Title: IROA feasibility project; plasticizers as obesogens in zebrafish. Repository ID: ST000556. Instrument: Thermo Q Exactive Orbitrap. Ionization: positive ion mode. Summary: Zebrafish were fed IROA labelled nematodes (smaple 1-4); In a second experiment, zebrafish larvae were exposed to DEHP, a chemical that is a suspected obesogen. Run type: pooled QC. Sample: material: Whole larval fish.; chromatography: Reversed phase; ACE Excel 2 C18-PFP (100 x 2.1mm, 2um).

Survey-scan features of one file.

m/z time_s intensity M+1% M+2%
163.567 587 2.1e6 18 -
171.101 587 2.1e6 10 1
215.127 590 1.6e7 12 1
197.117 590 3.8e6 11 1
168.067 590 2.1e6 15 -
237.109 590 5.3e6 12 1
232.155 590 1.8e6 13 1
240.160 591 1.7e6 14 -
159.117 591 1.4e6 14 2
185.117 592 9.2e6 10 1
203.127 592 8.0e6 11 1
176.071 592 5.7e6 10 1
162.067 592 4.6e6 15 -
139.111 592 2.3e6 10 -
81.521 597 3.0e6 - -
152.107 598 4.2e6 10 -
124.112 598 2.7e6 9 -
170.117 598 2.3e6 10 -
145.563 598 1.8e6 1 2
165.054 601 9.7e6 9 1
136.076 601 6.8e6 9 -
153.026 601 3.4e6 13 -
182.081 601 9.5e7 10 1
226.070 601 6.4e6 12 1
304.114 601 5.5e6 14 2
83.060 601 5.5e6 5 -
173.539 601 4.0e6 15 -
180.065 601 3.8e6 9 15
162.031 601 3.5e6 12 -
111.039 601 3.5e6 - -
123.044 601 1.4e6 7 -
155.106 602 2.0e6 10 -
81.521 604 3.0e6 - -
81.521 605 2.8e6 - -
81.521 607 2.9e6 - -
81.521 611 2.7e6 - -
261.169 613 1.3e7 14 2
243.158 613 6.2e6 14 2
283.151 613 4.5e6 14 2
83.061 613 2.6e6 6 -
191.088 613 1.4e6 19 -
81.521 615 3.0e6 - -
81.521 619 2.9e6 - -
102.535 619 1.4e6 - -
102.034 620 1.6e7 - -
81.521 622 2.6e6 - -
169.075 627 3.7e6 16 -
217.144 627 9.4e6 12 1
199.133 627 7.1e6 12 1
83.060 627 2.5e6 6 -
81.521 629 2.3e6 - -
288.217 629 2.0e6 17 2
251.124 629 1.9e6 14 1
229.143 630 6.2e6 13 1
81.521 631 2.5e6 - -
190.086 634 2.6e6 12 1
244.190 635 2.3e6 14 1
81.521 636 2.6e6 - -
203.127 638 5.6e6 11 1
81.521 638 2.5e6 - -
185.117 638 1.4e6 9 -
81.521 641 2.5e6 - -
111.039 644 4.8e6 - -
177.583 644 3.2e6 20 -
275.184 644 1.3e8 16 2
257.174 644 5.9e7 14 2
297.166 644 4.0e7 16 2
171.101 644 5.9e6 10 1
186.588 644 4.8e6 17 -
292.212 644 3.9e6 16 2
294.159 644 3.2e6 33 -
189.112 644 2.4e6 10 1
83.060 645 8.3e6 - -
198.096 645 5.2e6 20 -
320.242 645 1.5e6 17 -
81.521 646 2.2e6 - -
81.521 648 2.7e6 - -
257.174 650 2.2e6 14 2
81.521 652 2.4e6 - -
126.554 653 1.7e6 - -
130.086 653 2.9e7 6 -
132.102 653 1.6e7 6 -
176.092 653 8.1e6 7 1
135.559 653 2.0e6 1 3
158.081 653 1.5e6 8 2
83.060 653 3.4e6 5 -
257.174 654 1.6e6 16 2
81.521 656 2.6e6 - -
246.242 658 2.6e6 15 1
223.096 661 4.3e6 13 1
81.521 663 2.3e6 - -
331.248 665 1.7e6 20 3
243.158 666 2.2e6 14 1
163.111 669 2.8e6 12 -
81.521 672 2.4e6 - -
289.201 676 2.0e6 17 3
81.521 682 2.2e6 - -
81.521 684 2.1e6 - -
166.086 686 1.3e8 10 1
120.081 686 2.3e7 9 -
210.076 686 6.9e6 12 1
83.060 686 6.7e6 6 -
288.119 686 3.6e6 15 2
165.542 686 3.0e6 - -
145.029 686 2.5e6 - -
154.033 686 2.2e6 13 -
164.071 686 4.8e6 9 19
111.039 687 3.4e6 - -
327.130 688 3.9e6 19 2
249.087 688 2.6e7 13 1
205.097 688 2.3e7 11 1
188.070 688 7.8e6 12 1
305.148 688 1.7e6 18 2
81.521 689 1.7e6 - -
279.092 690 1.6e6 19 2
81.521 691 2.0e6 - -
411.196 693 1.8e6 21 4
406.243 693 1.8e6 21 3
389.215 693 6.0e6 21 4
257.174 693 2.3e6 13 2
81.521 698 1.9e6 - -
306.263 699 3.5e6 17 2
81.521 704 1.8e6 - -
303.216 705 3.6e6 18 2
285.205 706 1.7e6 16 2
325.196 706 1.6e6 17 2
420.257 706 1.7e6 25 4
403.231 706 5.3e6 22 4
425.215 706 1.5e6 22 4
81.521 712 1.8e6 - -
167.085 719 3.2e6 13 1
417.248 724 4.0e6 24 4
439.229 724 2.2e6 22 4
434.273 725 3.0e6 23 5
229.143 725 3.1e6 13 1
231.101 727 1.8e6 15 1
81.521 727 1.4e6 - -
241.180 729 1.4e6 14 1
317.196 731 3.3e6 17 2
334.221 731 1.8e6 17 3
339.176 731 1.7e6 18 2
311.185 731 1.5e6 18 2
274.273 735 1.3e7 17 2
431.263 743 3.9e6 24 4
393.285 753 5.7e6 23 3
376.259 753 4.1e6 23 3
398.240 753 3.1e6 25 3
104.107 756 1.5e6 6 -
468.306 756 1.7e6 25 4
286.144 757 4.4e6 18 2
180.102 762 1.8e6 12 1
445.280 763 2.3e7 25 5
467.260 763 1.2e7 25 5
462.303 763 9.3e6 26 5
83.061 763 7.4e6 5 -
427.268 763 3.4e6 26 4
257.174 763 2.1e6 15 2
242.117 763 1.6e6 28 -
295.191 766 4.7e6 20 2
494.325 770 2.0e6 27 5
104.107 771 1.5e6 6 -
520.337 781 3.2e6 29 6
478.291 783 2.6e6 27 4
502.290 784 1.4e6 30 5
544.340 789 7.3e6 32 6
520.337 790 2.8e7 29 5
83.061 790 7.0e6 - -
279.646 790 1.6e6 32 -
542.322 791 1.9e6 28 -
183.081 792 1.9e6 14 1
104.107 793 2.2e6 - -
195.101 804 1.3e7 12 1
496.337 806 8.7e6 27 5
546.353 811 1.7e6 33 6
496.337 817 7.7e7 27 5
991.670 817 3.6e6 52 16
518.322 817 3.1e6 27 5
399.248 817 2.9e6 22 3
302.304 819 1.9e6 21 2
104.107 826 2.3e6 - -
522.353 828 1.3e7 30 5
544.334 829 1.7e6 29 6
294.205 852 5.5e6 19 2
221.117 852 3.4e6 14 1
235.169 853 2.1e6 17 2
482.325 870 1.4e6 26 5
524.369 873 2.1e6 29 5
279.158 884 3.4e6 18 2
546.351 884 2.0e6 28 5
149.023 884 1.7e6 8 1
524.369 884 2.1e7 30 5
104.107 889 1.9e6 6 -
242.284 946 1.0e8 18 1
434.230 947 1.6e7 29 -
281.247 974 2.9e6 19 2
391.284 999 4.7e6 26 4
101.071 1018 5.1e6 - -
85.076 1021 5.3e6 - -
110.071 1021 1.6e6 4 -
113.071 1021 2.1e7 5 -
